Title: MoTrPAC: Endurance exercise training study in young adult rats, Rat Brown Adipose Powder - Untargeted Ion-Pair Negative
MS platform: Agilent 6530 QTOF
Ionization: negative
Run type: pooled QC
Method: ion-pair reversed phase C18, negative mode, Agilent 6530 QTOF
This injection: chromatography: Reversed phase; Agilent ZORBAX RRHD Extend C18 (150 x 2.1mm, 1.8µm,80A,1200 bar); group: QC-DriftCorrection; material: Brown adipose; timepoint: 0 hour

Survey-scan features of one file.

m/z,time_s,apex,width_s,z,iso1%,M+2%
143.991,537,2.4e3,28,-,-,-
328.045,539,8.6e3,5,-,-,-
219.978,539,2.9e3,26,-,-,-
413.023,539,2.1e3,6,-,-,-
582.191,540,4.7e3,6,1,29,25
940.199,541,5.4e3,4,1,33,-
734.069,541,3.4e3,10,-,-,-
1002.172,541,3.1e3,6,1,42,23
962.184,541,2.7e3,4,-,-,-
980.190,542,4.1e3,11,1,76,49
671.076,542,2.7e3,10,-,-,-
928.211,542,2.5e3,7,2,64,-
306.077,542,2.3e3,9,-,-,-
677.091,542,2.3e3,9,-,-,-
733.052,542,1.9e3,8,-,-,-
711.071,543,1.0e4,9,1,38,-
844.360,543,2.3e3,9,1,58,-
667.065,544,5.8e3,8,1,32,54
917.220,544,2.1e3,6,1,51,-
657.108,545,3.1e3,9,1,23,-
607.111,545,1.9e3,9,-,-,-
1166.276,547,8.3e3,5,1,47,32
395.088,547,7.1e3,5,1,20,-
1194.788,547,3.2e3,4,2,95,-
731.102,547,2.3e3,10,-,-,-
576.106,548,4.8e3,4,1,31,-
1188.256,548,4.1e3,5,1,69,49
1007.240,548,3.1e3,5,1,39,-
740.086,548,2.5e3,10,1,55,31
683.111,548,2.0e3,5,-,-,-
146.966,549,6.6e3,4,-,-,-
485.102,549,5.4e3,5,-,-,-
625.160,549,2.6e3,4,-,-,-
257.028,550,7.4e3,4,-,-,-
117.020,550,6.3e3,5,-,-,-
765.162,550,3.1e3,4,-,-,-
350.038,551,5.2e3,3,-,-,-
1149.212,551,3.4e3,5,-,-,-
1044.199,551,2.8e3,5,-,-,-
338.067,551,2.7e3,6,-,-,-
1149.721,551,2.3e3,4,-,-,-
309.955,552,2.9e3,9,-,-,-
938.176,552,2.2e3,6,2,66,-
232.010,552,1.9e3,11,-,-,-
1066.168,553,4.5e3,7,1,24,-
120.981,553,3.8e3,7,-,-,-
77.040,553,2.0e3,4,-,-,-
1066.668,553,1.9e3,8,-,-,-
403.055,554,9.8e3,7,1,16,-
923.103,554,6.8e3,7,1,24,-
1195.198,554,6.1e3,6,1,31,-
1194.865,554,6.0e3,5,1,43,-
341.085,554,5.6e3,5,-,-,-
1045.169,554,5.4e3,8,2,65,-
1195.533,554,4.9e3,5,-,-,-
1150.688,554,4.4e3,6,2,91,-
939.651,554,3.9e3,6,-,-,-
1124.519,554,3.8e3,5,-,-,-
1124.855,554,3.8e3,4,-,-,-
1185.240,554,3.1e3,6,1,37,-
1125.185,554,3.0e3,5,-,-,-
483.021,554,2.5e3,6,-,-,-
387.974,554,2.4e3,7,-,-,-
271.985,554,2.2e3,6,-,-,-
974.205,554,2.1e3,6,-,-,-
1134.138,554,2.0e3,6,-,-,-
988.637,554,2.0e3,6,-,-,-
1057.179,555,4.6e3,6,-,-,-
519.042,555,4.5e3,8,-,-,-
536.068,555,4.1e3,7,-,-,-
854.629,555,3.1e3,8,2,61,-
564.065,555,2.7e3,7,-,-,-
883.115,555,2.2e3,6,-,-,-
1178.663,555,2.1e3,6,-,-,-
158.925,555,1.8e3,7,-,-,-
960.147,556,7.7e3,8,1,22,-
629.136,556,7.5e3,7,1,25,-
854.128,556,6.3e3,8,1,30,-
1181.672,556,5.8e3,8,2,73,-
970.637,556,5.5e3,5,-,-,-
1076.656,556,3.4e3,8,-,-,-
730.078,556,2.0e3,10,-,-,-
459.013,556,1.9e3,10,-,-,-
399.047,557,8.1e3,6,-,-,-
1092.121,557,7.6e3,9,1,38,-
881.085,557,6.3e3,10,1,26,-
557.093,557,5.5e3,12,1,28,-
311.977,557,4.6e3,10,-,-,-
523.013,557,4.6e3,10,-,-,-
768.128,557,3.7e3,11,1,30,-
198.919,557,2.7e3,7,-,-,-
971.139,557,2.6e3,5,-,-,-
1192.665,557,2.3e3,4,-,-,-
1087.148,557,2.0e3,11,-,-,-
865.620,557,2.0e3,4,-,-,-
945.084,557,1.8e3,9,-,-,-
676.065,558,8.1e3,6,-,-,-
1120.117,558,4.7e3,5,1,26,-
670.049,558,4.6e3,10,1,17,-
163.937,558,4.4e3,6,-,-,-
1114.106,558,3.0e3,6,-,-,-
903.069,558,2.9e3,5,-,-,-
181.948,558,2.7e3,7,-,-,-
1150.214,558,2.6e3,9,-,-,-
979.161,558,2.0e3,9,-,-,-
752.062,558,1.9e3,4,-,-,-
909.082,559,3.8e3,5,1,29,-
1057.194,560,9.3e3,4,-,-,-
1079.174,560,4.6e3,5,-,-,-
295.007,560,3.7e3,9,-,-,-
635.121,560,3.7e3,5,-,-,-
528.024,560,3.3e3,5,-,-,-
506.041,560,2.3e3,8,-,-,-
837.088,561,6.6e3,4,1,30,-
698.118,561,5.8e3,5,1,27,-
1009.102,561,5.8e3,4,1,32,-
1026.142,561,4.3e3,5,-,-,-
1048.123,561,4.3e3,4,1,32,100
626.052,561,4.2e3,5,1,26,-
689.048,561,2.8e3,5,-,-,-
1031.082,561,2.4e3,5,-,-,-
643.116,561,2.0e3,5,-,-,-
124.985,561,2.0e3,8,-,-,-
1070.109,561,1.9e3,4,-,-,-
622.070,562,6.5e3,5,1,21,-
820.048,562,4.9e3,4,-,-,-
1170.124,562,4.1e3,5,1,52,-
987.118,562,3.9e3,5,1,33,-
1179.195,562,2.7e3,4,-,-,-
133.015,563,5.8e3,7,-,-,-
1153.084,563,5.0e3,5,1,30,-
1028.146,563,4.1e3,6,1,45,-
672.008,563,4.0e3,7,-,-,-
1072.107,563,2.1e3,9,-,-,-
665.990,563,1.9e3,6,-,-,-
861.074,564,7.0e3,9,-,-,-
817.110,564,2.9e3,9,1,41,-
289.019,564,2.3e3,6,-,-,-
706.000,565,3.6e3,7,-,-,-
710.058,565,2.7e3,7,-,-,-
691.051,566,8.2e3,8,1,24,8
707.016,566,5.7e3,7,1,30,-
704.042,566,2.8e3,7,1,41,-
798.013,567,5.7e3,7,1,27,-
1142.117,567,4.4e3,5,1,19,19
953.138,567,2.7e3,8,1,41,18
644.030,567,2.6e3,6,1,40,-
1164.101,567,2.5e3,5,-,-,-
726.032,567,2.0e3,8,-,-,-
862.077,567,2.0e3,8,-,-,-
614.130,568,3.0e3,5,-,-,-
259.019,569,4.3e3,5,-,-,-
386.034,569,2.8e3,6,1,29,-
524.113,569,2.5e3,6,-,-,-
174.041,570,6.4e3,6,-,-,-
782.144,570,3.3e3,9,1,33,-
663.087,570,2.8e3,6,-,-,-
633.127,571,3.2e3,13,1,32,-
217.003,571,2.0e3,16,-,-,-
698.123,572,5.8e3,6,1,28,-
799.111,572,2.7e3,5,-,-,-
225.927,572,1.9e3,8,-,-,-
610.058,573,3.2e3,5,1,23,-
821.094,573,2.7e3,5,1,31,-
161.914,573,2.6e3,10,-,-,-
673.052,574,6.3e3,7,1,29,8
695.035,574,3.1e3,6,1,36,-
514.324,574,2.5e3,6,1,50,-
467.092,575,6.2e3,5,1,40,-
703.063,575,3.0e3,5,1,29,-
130.945,575,2.9e3,21,-,-,-
431.034,575,2.0e3,15,-,-,-
640.069,576,3.2e3,6,-,-,-
725.045,576,2.1e3,6,-,-,-
749.191,577,3.7e3,5,1,38,-
124.984,577,3.2e3,18,-,-,-
791.082,579,6.5e3,7,1,22,10
750.002,579,5.9e3,7,1,30,-
1183.082,579,5.1e3,6,1,46,-
659.008,579,4.9e3,7,1,30,-
834.978,579,3.5e3,6,1,20,-
1155.082,579,3.3e3,7,1,45,-
743.983,579,2.2e3,6,1,34,-
576.073,579,2.0e3,8,-,-,-
919.959,579,1.9e3,6,-,-,-
682.128,580,8.1e3,12,1,29,-
687.052,580,3.2e3,6,1,27,13
1177.064,580,3.1e3,5,1,34,21
662.051,580,3.0e3,6,-,-,-
656.032,580,2.7e3,6,1,20,-
905.127,580,2.3e3,7,1,56,-
834.088,580,2.2e3,5,-,-,-
813.063,580,2.1e3,6,1,39,-
657.991,580,1.9e3,4,-,-,-
788.067,581,8.9e3,4,1,29,13
382.101,581,3.1e3,6,1,30,-
207.015,581,2.9e3,6,-,-,-
1051.948,581,2.8e3,5,-,-,-
832.031,581,1.9e3,7,-,-,-
1023.069,582,6.4e3,6,1,44,20
1045.052,582,2.9e3,5,1,44,-
996.010,582,2.8e3,3,-,-,-
955.973,582,2.4e3,4,-,-,-
805.985,582,2.4e3,4,-,-,-
526.995,583,4.0e3,6,1,20,-
962.064,583,3.0e3,4,1,38,-
245.022,583,3.0e3,5,-,-,-
115.005,583,2.9e3,4,-,-,-
135.030,583,2.3e3,6,-,-,-
885.042,583,2.0e3,5,-,-,-
160.044,584,5.3e3,5,-,-,-
678.095,584,2.3e3,6,1,37,-
487.973,584,2.0e3,4,-,-,-
464.000,584,2.0e3,6,-,-,-
242.047,584,2.0e3,4,-,-,-
548.978,584,1.9e3,5,-,-,-
369.276,586,4.0e3,6,-,-,-
184.986,586,4.0e3,4,-,-,-
137.038,586,3.9e3,5,-,-,-
375.227,586,2.0e3,5,-,-,-
1146.072,586,1.9e3,4,-,-,-
827.045,587,8.7e3,4,1,27,-
764.052,587,8.0e3,4,1,34,30
59.015,587,6.5e3,6,-,-,-
928.060,587,4.4e3,4,-,-,-
195.993,587,3.8e3,6,-,-,-
457.014,587,3.5e3,4,-,-,-
543.083,587,3.0e3,4,-,-,-
1185.091,587,2.2e3,7,-,-,-
539.986,588,2.0e3,4,-,-,-
119.036,588,1.8e3,9,-,-,-
1057.953,589,9.4e3,4,1,34,28
216.911,589,3.7e3,4,-,-,-
1079.935,589,3.7e3,4,-,-,-
336.859,589,3.7e3,5,-,-,-
575.006,589,2.8e3,4,-,-,-
456.810,589,2.6e3,4,-,-,-
1177.900,589,2.6e3,4,-,-,-
709.111,589,1.9e3,6,1,46,-
670.048,590,5.2e3,4,1,16,-
1017.961,590,3.0e3,5,1,20,-
1001.984,591,7.1e3,4,1,38,-
860.052,591,2.7e3,4,-,-,-
1099.951,591,2.5e3,4,-,-,-
904.017,592,7.1e3,5,1,34,-
760.070,592,4.6e3,4,1,21,-
800.036,592,2.2e3,5,-,-,-
696.144,593,8.1e3,12,1,30,11
662.102,593,6.8e3,6,1,33,-
806.049,593,6.5e3,5,-,-,-
540.054,593,3.5e3,5,1,24,-
1124.064,593,3.2e3,4,-,-,-
725.098,593,2.7e3,7,1,27,-
1026.094,594,6.6e3,4,1,30,-
545.973,594,6.6e3,5,-,-,-
1189.114,594,6.1e3,4,1,35,-
771.076,594,3.7e3,5,-,-,-
1169.096,594,3.3e3,6,-,-,-
567.954,594,1.9e3,4,-,-,-
1135.110,595,6.4e3,5,1,36,-
973.002,595,5.0e3,6,1,27,-
1089.129,595,3.6e3,5,1,30,-
951.018,595,3.4e3,5,-,-,-
1129.097,595,2.9e3,5,1,51,-
994.982,595,2.6e3,5,1,37,-
788.001,596,7.4e3,6,1,22,-
1193.047,596,7.0e3,5,1,43,17
969.100,596,4.8e3,5,1,31,-
905.962,596,4.1e3,7,1,26,-
441.041,596,3.6e3,8,-,-,-
526.967,596,3.4e3,8,-,-,-
868.070,596,3.0e3,5,-,-,-
773.084,596,2.5e3,10,1,31,-
1021.091,597,6.7e3,6,1,36,14
891.002,597,5.3e3,5,1,30,-
530.007,597,3.8e3,7,1,19,-
657.058,597,3.6e3,8,1,28,-
594.062,597,3.2e3,7,-,-,-
525.947,597,2.7e3,6,-,-,-
1043.071,597,2.4e3,6,1,30,-
1086.264,597,2.3e3,6,1,50,-
612.013,597,2.0e3,7,-,-,-
809.986,597,1.9e3,7,-,-,-
918.997,598,4.9e3,5,-,-,-
977.933,598,2.8e3,5,1,89,77
980.933,598,2.8e3,6,1,53,-
637.057,598,2.7e3,7,-,-,-
912.984,598,2.4e3,7,1,37,-
974.939,598,2.1e3,5,-,-,-
780.033,599,6.0e3,5,1,24,-
353.005,599,3.0e3,6,-,-,-
673.970,599,2.7e3,7,-,-,-
553.903,599,2.5e3,6,-,-,-
550.903,599,2.5e3,5,-,-,-
547.906,599,2.4e3,7,-,-,-
551.903,599,2.4e3,8,-,-,-
1003.974,599,2.0e3,6,1,36,-
617.959,600,2.2e3,27,-,-,-
640.032,601,7.1e3,5,1,31,-
662.012,601,3.0e3,6,-,-,-
275.997,601,2.7e3,6,-,-,-
405.073,601,2.4e3,5,-,-,-
683.996,601,1.9e3,6,-,-,-
191.020,602,1.0e4,7,1,9,-
405.029,602,3.4e3,5,-,-,-
435.959,602,2.3e3,5,-,-,-
805.144,603,4.5e3,6,1,37,19
876.164,603,2.3e3,3,-,-,-
1089.185,604,8.5e3,6,1,44,27
1111.167,604,4.9e3,6,1,41,32
389.079,604,2.4e3,6,-,-,-
1133.149,604,2.1e3,7,1,49,-
706.121,605,4.5e3,6,1,45,-
246.017,605,3.6e3,5,-,-,-
791.097,605,2.3e3,6,1,27,-
493.107,607,8.0e3,6,1,25,16
720.143,607,2.3e3,9,1,43,-
916.212,608,3.3e3,6,1,36,-
443.126,608,1.9e3,6,-,-,-
611.145,609,5.5e3,33,1,36,-
130.945,609,2.1e3,34,-,-,-
399.100,612,5.7e3,6,1,18,-
124.984,612,4.1e3,24,-,-,-
964.227,612,3.5e3,6,1,33,18
217.004,612,2.5e3,27,-,-,-
644.147,612,2.5e3,6,-,-,-
338.989,612,2.4e3,7,-,-,-
540.074,612,2.3e3,4,-,-,-
803.839,612,1.9e3,17,-,-,-
467.181,614,2.9e3,5,-,-,-
422.087,617,3.0e3,6,1,27,-
326.193,618,3.5e3,26,1,19,-
225.927,620,3.0e3,29,-,-,-
161.913,621,2.0e3,19,-,-,-
443.251,622,2.9e3,6,-,-,-
280.159,622,2.3e3,58,-,-,-
345.134,623,5.9e3,5,-,-,-
346.056,624,3.8e3,36,-,-,-
481.977,624,2.6e3,18,-,-,-
403.008,625,3.2e3,4,-,-,-
629.155,625,3.0e3,4,1,26,-
495.019,625,2.1e3,5,1,27,-
521.983,626,1.0e4,42,1,18,-
388.061,626,5.1e3,5,1,15,-
410.043,626,4.6e3,5,-,-,-
832.061,626,3.3e3,6,1,32,-
854.043,627,2.3e3,6,-,-,-
493.106,630,2.6e3,5,-,-,-
401.899,631,2.7e3,13,-,-,-
571.853,631,2.6e3,9,-,-,-
172.991,631,1.9e3,5,-,-,-
231.943,631,1.9e3,9,-,-,-
462.066,632,3.8e3,7,-,-,-
316.922,632,3.4e3,9,-,-,-
484.049,632,2.4e3,5,-,-,-
713.258,633,9.7e3,5,1,44,16
600.067,633,5.9e3,6,-,-,-
874.112,633,5.7e3,5,-,-,-
798.236,633,5.2e3,5,1,40,-
509.140,633,4.3e3,6,-,-,-
896.092,633,3.3e3,6,1,51,-
685.043,633,3.0e3,5,-,-,-
512.114,633,3.0e3,7,-,-,-
795.259,633,2.9e3,5,-,-,-
883.213,633,2.8e3,5,-,-,-
486.876,633,2.8e3,9,-,-,-
981.055,633,2.4e3,7,-,-,-
506.092,633,2.3e3,6,-,-,-
594.050,633,2.3e3,5,-,-,-
918.075,633,2.1e3,5,-,-,-
1003.054,633,2.0e3,5,1,62,-
443.064,633,1.9e3,5,-,-,-
719.908,634,5.1e3,11,1,17,-
628.934,634,2.7e3,11,-,-,-
503.124,634,2.1e3,5,-,-,-
589.921,634,2.1e3,12,-,-,-
634.930,636,6.6e3,8,-,-,-
804.884,636,3.3e3,9,-,-,-
528.973,636,3.0e3,14,-,-,-
1078.929,636,2.7e3,7,-,-,-
1056.947,636,2.7e3,10,-,-,-
543.965,636,2.4e3,25,-,-,-
889.863,636,2.3e3,10,-,-,-
697.924,636,2.0e3,12,-,-,-
410.145,637,9.9e3,4,-,-,-
443.126,637,9.6e3,6,1,25,-
962.902,637,2.6e3,4,-,-,-
792.945,638,7.5e3,5,1,23,-
701.951,638,4.0e3,5,1,33,-
877.924,638,3.8e3,5,1,21,-
1173.949,638,3.8e3,6,1,32,-
1152.973,638,2.9e3,5,-,-,-
1145.970,638,2.9e3,5,1,28,-
720.964,638,2.8e3,5,-,-,-
786.931,638,2.6e3,5,-,-,-
1195.935,638,2.5e3,5,-,-,-
1028.038,638,2.5e3,5,-,-,-
1106.958,638,2.2e3,5,-,-,-
1167.949,638,1.9e3,5,-,-,-
1129.986,639,1.0e4,5,1,36,18
